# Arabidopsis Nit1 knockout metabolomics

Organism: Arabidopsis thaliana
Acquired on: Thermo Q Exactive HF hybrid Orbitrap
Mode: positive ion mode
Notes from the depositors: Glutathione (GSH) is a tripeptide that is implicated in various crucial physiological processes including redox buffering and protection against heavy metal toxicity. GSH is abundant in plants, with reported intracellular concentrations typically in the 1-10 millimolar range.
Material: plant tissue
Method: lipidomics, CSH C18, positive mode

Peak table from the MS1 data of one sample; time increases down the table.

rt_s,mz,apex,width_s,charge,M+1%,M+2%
653,214.102,1.4e6,16,-,-,-
654,131.163,2.8e6,3,-,-,-
655,214.074,6.7e5,43,-,-,-
656,983.821,4.7e5,5,1,87,-
656,150.027,3.7e6,3,-,-,-
656,978.866,1.5e6,4,1,71,52
656,890.763,6.7e5,4,1,59,22
656,877.799,3.8e5,4,-,-,-
656,149.017,3.2e5,5,-,-,-
657,896.846,3.7e5,3,-,-,-
657,897.863,3.6e5,3,-,-,-
657,873.783,3.6e5,3,-,-,-
657,868.828,6.6e5,4,-,-,-
658,214.102,1.5e6,13,-,-,-
658,939.913,6.6e5,4,1,65,-
658,149.031,3.2e5,3,-,-,-
659,830.776,5.9e5,4,1,70,25
661,209.081,1.6e6,4,-,-,-
661,279.174,3.7e5,6,-,-,-
662,163.133,1.8e6,14,-,-,-
662,844.792,9.5e5,3,1,62,28
662,823.732,3.0e6,4,1,62,22
662,562.536,5.6e5,3,1,52,-
662,839.705,3.6e5,5,1,62,34
662,849.748,5.1e5,3,1,66,-
662,395.368,3.8e5,3,1,20,-
662,463.431,3.4e5,3,1,43,-
663,369.352,3.8e5,3,-,-,-
663,327.305,3.7e5,3,-,-,-
664,214.080,1.7e6,28,-,-,-
664,214.078,1.8e6,176,-,-,-
664,159.031,9.4e5,56,-,-,-
666,130.162,5.0e5,3,-,-,-
666,158.964,3.2e5,36,-,-,-
666,908.824,5.7e5,3,1,64,-
667,129.102,5.7e5,163,-,-,-
667,214.034,3.8e5,12,-,-,-
668,214.147,4.2e5,10,-,-,-
668,149.017,3.9e5,7,-,-,-
669,1020.877,4.0e6,8,1,74,26
669,823.732,1.8e6,5,-,-,-
669,747.609,1.2e6,7,1,57,13
669,562.536,1.0e6,4,1,39,-
669,327.305,5.8e5,3,1,11,-
669,948.856,4.8e5,5,1,96,-
669,1091.957,3.4e5,4,-,-,-
670,142.004,3.4e5,20,-,-,-
671,191.071,1.5e6,4,-,-,-
671,1000.850,6.1e5,3,1,63,29
671,209.081,1.9e6,4,-,-,-
671,167.034,6.1e5,5,-,-,-
671,393.291,5.5e5,49,-,-,-
671,265.144,3.8e5,6,-,-,-
672,1025.832,1.9e6,8,1,71,27
672,367.268,1.3e6,73,-,-,-
672,323.197,8.3e5,76,-,-,-
672,279.142,6.1e5,191,-,-,-
672,352.249,5.2e5,93,-,-,-
672,338.233,4.9e5,69,1,29,-
672,279.145,4.8e5,32,-,-,-
672,371.241,4.7e5,4,-,-,-
672,579.294,4.6e5,5,-,-,-
672,1090.954,3.9e5,6,-,-,-
672,121.029,3.8e5,62,-,-,-
672,211.194,3.6e5,35,-,-,-
672,317.115,8.7e5,12,1,18,-
672,144.175,7.2e5,161,-,-,-
672,132.139,6.2e5,44,-,-,-
672,130.162,4.6e5,8,-,-,-
672,218.920,4.1e5,119,-,-,-
672,338.342,4.1e5,39,-,-,-
672,325.221,3.5e5,6,-,-,-
674,216.923,1.0e6,138,-,-,-
674,135.084,3.8e5,3,-,-,-
674,225.210,3.3e5,35,-,-,-
675,214.035,3.8e5,6,-,-,-
675,131.163,2.3e6,2,1,8,-
675,214.149,4.0e5,5,-,-,-
675,214.109,3.8e5,18,-,-,-
676,380.280,9.5e5,127,-,-,-
677,727.638,2.9e6,4,1,60,15
678,1006.897,7.9e5,3,1,73,23
680,283.275,3.2e5,29,-,-,-
680,369.353,4.9e5,4,1,30,-
681,159.011,1.2e6,31,1,6,-
681,214.071,3.6e5,3,-,-,-
682,150.027,3.9e6,5,-,-,-
682,858.808,9.2e5,4,1,51,-
682,579.294,5.0e5,15,-,-,-
683,863.764,3.2e5,4,1,72,-
683,898.839,4.8e5,3,1,56,29
684,279.174,4.8e5,29,-,-,-
684,214.109,4.0e5,5,-,-,-
684,214.032,3.5e5,3,-,-,-
685,910.839,5.5e5,4,1,74,17
686,851.764,5.4e5,4,-,-,-
687,545.509,9.4e5,4,1,46,-
687,846.808,7.6e5,4,1,67,18
687,852.766,3.8e5,4,-,-,-
689,214.071,3.5e5,3,-,-,-
689,236.072,2.1e6,20,-,-,-
690,976.886,6.5e5,4,1,78,44
690,149.017,4.0e5,3,-,-,-
690,206.894,3.3e5,17,-,-,-
690,135.084,3.7e5,14,-,-,-
690,1048.906,4.0e5,5,1,60,17
692,880.833,3.8e5,4,1,55,-
692,135.084,3.6e5,2,-,-,-
692,130.161,5.3e5,3,-,-,-
692,851.763,3.7e5,3,1,55,-
693,545.509,9.9e5,4,1,39,-
693,214.109,4.8e5,6,-,-,-
693,214.100,1.2e6,16,-,-,-
694,163.133,2.0e6,44,-,-,-
694,214.102,1.6e6,32,-,-,-
694,217.089,1.2e6,214,-,-,-
695,214.149,3.2e5,5,-,-,-
696,214.106,6.5e5,20,-,-,-
696,214.032,4.6e5,12,-,-,-
696,1059.000,4.5e5,3,1,83,-
696,886.838,3.2e5,3,-,-,-
697,214.071,4.4e5,5,-,-,-
698,479.393,1.0e6,4,-,-,-
698,130.162,5.1e5,4,-,-,-
698,752.725,5.5e5,7,-,-,-
699,247.242,1.2e6,5,-,-,-
699,378.182,8.4e5,6,-,-,-
699,360.829,8.3e5,6,-,-,-
700,707.672,3.1e6,3,1,40,-
700,386.378,2.4e6,3,1,31,-
700,233.227,2.0e6,3,-,-,-
700,447.348,5.8e5,5,-,-,-
700,159.117,5.6e5,3,-,-,-
700,241.195,5.4e5,5,-,-,-
700,181.171,3.6e6,5,2,12,-
700,731.660,3.1e6,7,-,-,-
700,257.227,2.7e6,3,1,19,-
700,181.176,2.3e6,4,2,15,-
700,181.422,2.0e6,5,-,-,-
700,259.242,1.9e6,3,-,-,-
700,285.258,1.7e6,3,-,-,-
700,217.195,1.5e6,3,-,-,-
700,313.289,1.3e6,3,1,24,-
700,725.626,1.2e6,5,-,-,-
700,737.696,9.6e5,3,1,30,-
700,163.148,7.3e5,3,-,-,-
700,271.242,7.3e5,2,-,-,-
700,193.195,7.2e5,3,-,-,-
700,201.164,7.0e5,5,-,-,-
700,131.086,6.1e5,3,-,-,-
700,179.180,4.0e5,5,-,-,-
700,367.337,3.6e5,6,-,-,-
700,187.148,3.3e5,2,-,-,-
701,175.148,4.2e6,5,1,9,-
701,135.117,3.3e6,3,1,10,-
701,219.211,2.6e6,3,-,-,-
701,203.180,2.5e6,3,1,9,-
701,149.133,2.2e6,5,-,-,-
701,189.164,2.2e6,3,-,-,-
701,287.274,2.1e6,3,1,16,-
701,229.195,1.8e6,3,-,-,-
701,273.258,1.7e6,4,-,-,-
701,215.180,1.7e6,3,-,-,-
701,205.195,1.5e6,3,-,-,-
701,360.836,1.4e6,1,-,-,-
701,378.173,1.3e6,2,-,-,-
701,371.315,1.3e6,3,-,-,-
701,181.427,1.2e6,5,-,-,-
701,133.101,1.2e6,3,-,-,-
701,299.274,8.1e5,3,-,-,-
701,301.289,7.8e5,4,-,-,-
701,245.227,7.5e5,5,-,-,-
701,261.258,7.4e5,2,-,-,-
701,304.210,1.2e6,3,-,-,-
701,751.708,8.3e5,6,-,-,-
702,367.403,4.9e5,4,-,-,-
702,367.414,5.5e5,3,-,-,-
703,745.627,9.3e5,8,1,50,-
703,732.663,6.1e5,7,-,-,-
703,308.208,4.0e5,3,-,-,-
703,192.139,3.6e5,2,-,-,-
703,663.454,3.3e5,2,-,-,-
704,886.838,1.1e6,3,1,63,15
704,912.853,3.3e5,2,-,-,-
704,130.162,3.4e5,3,-,-,-
705,214.145,3.5e5,6,-,-,-
705,149.031,3.2e5,3,-,-,-
705,214.106,4.8e5,3,-,-,-
705,149.016,3.3e5,5,-,-,-
706,214.148,4.5e5,10,-,-,-
706,142.004,4.4e5,6,-,-,-
706,149.017,4.1e5,10,-,-,-
706,979.908,5.5e5,3,1,42,-
707,978.905,5.3e5,4,-,-,-
707,226.952,8.3e5,15,-,-,-
708,414.270,1.0e6,21,-,-,-
708,317.115,6.4e5,19,1,25,-
708,545.509,5.1e5,3,1,39,-
708,874.839,4.3e5,3,1,74,-
708,383.368,4.1e5,4,1,34,-
709,216.923,8.3e5,19,-,-,-
710,214.099,1.3e6,11,-,-,-
711,413.267,3.7e6,24,-,-,-
711,908.866,8.3e5,3,1,75,-
711,731.667,4.0e5,2,1,46,-
711,579.294,3.3e5,12,1,50,-
712,214.074,8.4e5,16,-,-,-
712,214.031,4.3e5,14,-,-,-
712,195.158,3.4e5,23,-,-,-
713,187.058,9.3e5,38,-,-,-
714,214.954,3.8e5,3,-,-,-
714,663.454,3.4e5,6,-,-,-
715,214.106,7.4e5,7,-,-,-
715,135.084,3.8e5,18,-,-,-
715,213.231,3.6e5,3,-,-,-
716,214.080,2.0e6,60,-,-,-
716,214.102,1.6e6,14,-,-,-
716,1127.063,1.4e6,3,1,85,32
717,130.162,5.0e5,6,-,-,-
717,214.147,4.4e5,7,-,-,-
717,214.071,4.4e5,11,-,-,-
718,369.352,2.4e6,3,1,26,-
718,914.871,1.5e6,3,1,79,-
718,752.729,4.0e5,3,1,72,-
718,954.902,7.1e5,3,1,95,27
719,1017.789,3.6e5,2,2,94,-
719,163.133,1.9e6,61,-,-,-
721,131.163,3.2e6,4,-,-,-
721,545.509,3.7e5,3,-,-,-
721,214.101,1.3e6,13,-,-,-
721,1054.299,9.6e5,2,2,178,-
721,130.162,5.6e5,4,-,-,-
721,121.029,4.5e5,26,-,-,-
721,1046.963,3.9e5,2,1,79,-
721,760.828,3.2e5,1,-,-,-
724,1062.823,5.8e5,1,1,69,-
724,1091.308,5.6e5,2,2,193,-
725,1128.317,1.3e6,2,2,204,-
725,1195.125,6.1e5,2,1,77,-
725,149.030,5.5e5,14,-,-,-
725,942.902,3.5e6,2,1,79,30
725,947.856,4.7e5,2,1,59,-
725,613.572,4.5e5,2,-,-,-
725,1100.833,4.4e5,2,-,-,-
726,1165.827,3.3e6,2,2,137,-
726,1165.327,1.2e6,2,-,-,-
726,1136.843,8.9e5,2,2,76,-
726,135.084,4.0e5,5,-,-,-
726,1138.841,3.2e5,1,-,-,-
727,131.163,3.5e6,6,-,-,-
727,545.509,4.4e5,3,-,-,-
727,909.902,3.2e5,3,1,66,-
727,1174.353,5.1e5,2,-,-,-
727,982.933,4.3e5,2,-,-,-
727,1172.854,3.6e5,1,2,163,-
728,214.071,4.0e5,11,-,-,-
729,535.431,1.1e6,4,1,55,-
729,130.161,8.3e5,10,-,-,-
729,233.113,6.8e5,92,-,-,-
730,996.949,1.4e6,2,1,87,-
730,214.106,6.6e5,19,-,-,-
730,279.183,3.5e5,31,-,-,-
730,970.934,2.7e6,2,1,79,28
730,613.572,5.6e5,2,1,41,-
731,397.384,4.6e5,2,-,-,-
731,214.102,1.6e6,9,-,-,-
732,160.023,7.0e5,66,-,-,-
732,214.145,3.5e5,10,-,-,-
734,998.965,2.2e6,2,1,61,27
734,149.017,5.1e5,16,-,-,-
734,613.571,3.4e5,2,-,-,-
736,214.074,8.2e5,40,-,-,-
736,397.384,4.7e5,4,-,-,-
736,135.084,3.7e5,5,-,-,-
736,213.191,4.6e5,31,-,-,-
737,216.095,1.1e6,67,-,-,-
737,214.109,5.7e5,12,-,-,-
738,1026.995,8.5e5,1,1,52,-
738,214.034,4.5e5,35,-,-,-
739,225.210,1.0e6,36,-,-,-
739,239.225,4.1e5,22,-,-,-
739,367.336,1.7e6,2,1,29,-
739,1042.991,5.6e5,1,-,-,-
741,211.194,1.3e6,38,-,-,-
742,1073.024,4.8e5,2,1,57,-
742,227.207,3.8e5,14,-,-,-
742,147.117,3.7e5,2,-,-,-
742,1115.085,2.6e6,3,1,82,33
742,1130.105,7.4e5,2,1,49,-
742,1129.100,6.4e5,2,-,-,-
742,161.133,6.0e5,2,-,-,-
742,243.211,5.7e5,2,-,-,-
742,149.030,4.4e5,3,-,-,-
742,130.164,4.1e5,8,-,-,-
743,149.031,6.0e5,6,-,-,-
743,371.316,3.2e5,4,-,-,-
743,132.139,9.9e5,55,-,-,-
743,532.440,6.9e5,47,-,-,-
743,149.017,6.0e5,17,-,-,-
743,493.409,3.7e5,17,-,-,-
744,167.034,1.5e6,24,-,-,-
744,210.084,5.4e5,5,-,-,-
744,279.183,3.2e5,6,-,-,-
745,1151.120,5.1e5,2,1,72,-
746,368.271,3.9e5,25,-,-,-
747,857.740,4.5e5,3,1,67,-
748,393.291,9.0e5,53,-,-,-
748,214.145,3.5e5,5,-,-,-
749,279.145,8.6e5,23,-,-,-
749,419.316,4.5e5,46,-,-,-
749,342.192,3.4e5,13,-,-,-
750,492.405,1.4e6,42,-,-,-
750,338.342,8.0e5,43,-,-,-
750,130.154,3.7e5,9,-,-,-
750,283.275,5.1e5,37,-,-,-
751,323.197,1.2e6,53,-,-,-
751,279.141,1.0e6,57,-,-,-
751,381.284,6.3e5,32,-,-,-
751,301.195,4.1e5,23,-,-,-
752,219.048,9.0e5,67,-,-,-
752,121.029,5.5e5,33,-,-,-
753,209.081,3.8e6,6,1,14,-
753,191.071,2.9e6,8,1,16,-
753,265.144,6.2e5,43,-,-,-
753,281.165,2.4e6,57,1,13,-
753,129.102,7.2e5,37,-,-,-
754,236.072,3.2e6,24,-,-,-
754,214.106,6.6e5,18,-,-,-
754,214.071,4.8e5,3,-,-,-
754,135.084,3.9e5,2,-,-,-
754,380.280,2.4e6,36,-,-,-
754,352.249,1.1e6,29,1,27,-
754,338.233,8.5e5,32,-,-,-
754,229.109,7.1e5,22,-,-,-
754,369.352,5.5e5,3,-,-,-
754,212.075,5.1e5,57,-,-,-
754,371.241,4.6e5,16,-,-,-
754,256.821,4.2e5,15,-,-,-
755,206.090,2.9e6,58,-,-,-
755,130.165,4.7e5,14,-,-,-
755,195.123,3.2e5,12,-,-,-
756,159.011,1.7e6,48,-,-,-
757,214.032,4.6e5,3,-,-,-
757,254.824,3.4e5,16,-,-,-
758,214.102,1.6e6,35,-,-,-
759,130.162,7.1e5,4,-,-,-
759,435.323,5.4e5,20,1,17,-
759,277.911,4.7e5,19,-,-,-
759,279.174,7.7e5,35,-,-,-
759,237.076,3.6e5,9,-,-,-
760,144.175,1.1e6,59,1,9,-
761,214.035,3.8e5,9,-,-,-
761,413.267,4.1e6,11,1,27,5
761,208.891,3.6e5,3,-,-,-
762,410.857,5.1e5,2,-,-,-
762,206.894,4.5e5,4,-,-,-
762,579.294,4.3e5,7,1,43,-
762,216.923,2.9e6,3,-,-,-
762,156.113,2.0e6,19,1,8,-
762,352.898,1.3e6,2,-,-,-
762,420.886,1.2e6,2,-,-,-
762,218.920,9.5e5,3,-,-,-
762,129.103,8.3e5,5,-,-,-
762,149.021,5.4e5,2,-,-,-
762,284.911,4.6e5,3,-,-,-
762,478.844,4.0e5,2,-,-,-
762,342.869,3.7e5,3,-,-,-
762,546.833,3.6e5,2,-,-,-
762,247.167,2.7e6,3,1,15,-
762,317.116,2.5e6,3,1,18,-
762,362.927,2.4e6,2,-,-,-
762,430.915,2.2e6,2,-,-,-
762,498.902,1.4e6,2,-,-,-
762,294.940,1.3e6,2,-,-,-
762,158.964,1.1e6,3,-,-,-
762,488.873,1.1e6,2,-,-,-
762,566.890,9.5e5,2,-,-,-
762,556.861,8.2e5,1,-,-,-
762,429.241,8.1e5,2,-,-,-
762,178.095,5.8e5,3,-,-,-
762,624.848,5.0e5,2,-,-,-
762,354.895,3.8e5,2,-,-,-
762,242.926,3.5e5,2,-,-,-
763,242.121,2.4e6,4,1,11,-
763,200.074,1.1e6,5,-,-,-
763,252.046,8.0e5,7,1,9,-
763,214.071,4.7e5,5,-,-,-
763,300.145,2.9e6,5,-,-,-
763,187.058,1.7e6,3,1,16,5
763,258.098,1.6e6,4,-,-,-
763,284.994,1.3e6,2,-,-,-
763,420.969,5.2e5,2,-,-,-
763,488.957,4.7e5,2,-,-,-
764,324.218,2.8e6,8,1,24,-
764,198.957,1.6e6,3,-,-,-
764,146.166,1.3e6,2,-,-,-
764,160.181,3.4e5,2,-,-,-
764,128.954,2.3e6,2,-,-,-
764,264.929,6.9e5,3,-,-,-
765,258.150,5.4e5,7,-,-,-
765,142.004,3.2e5,3,-,-,-
765,362.927,1.1e6,5,-,-,-
765,430.915,9.7e5,4,-,-,-
765,294.940,6.6e5,5,-,-,-
765,352.898,6.0e5,5,-,-,-
766,164.921,9.3e5,4,-,-,-
768,356.910,4.8e5,11,-,-,-
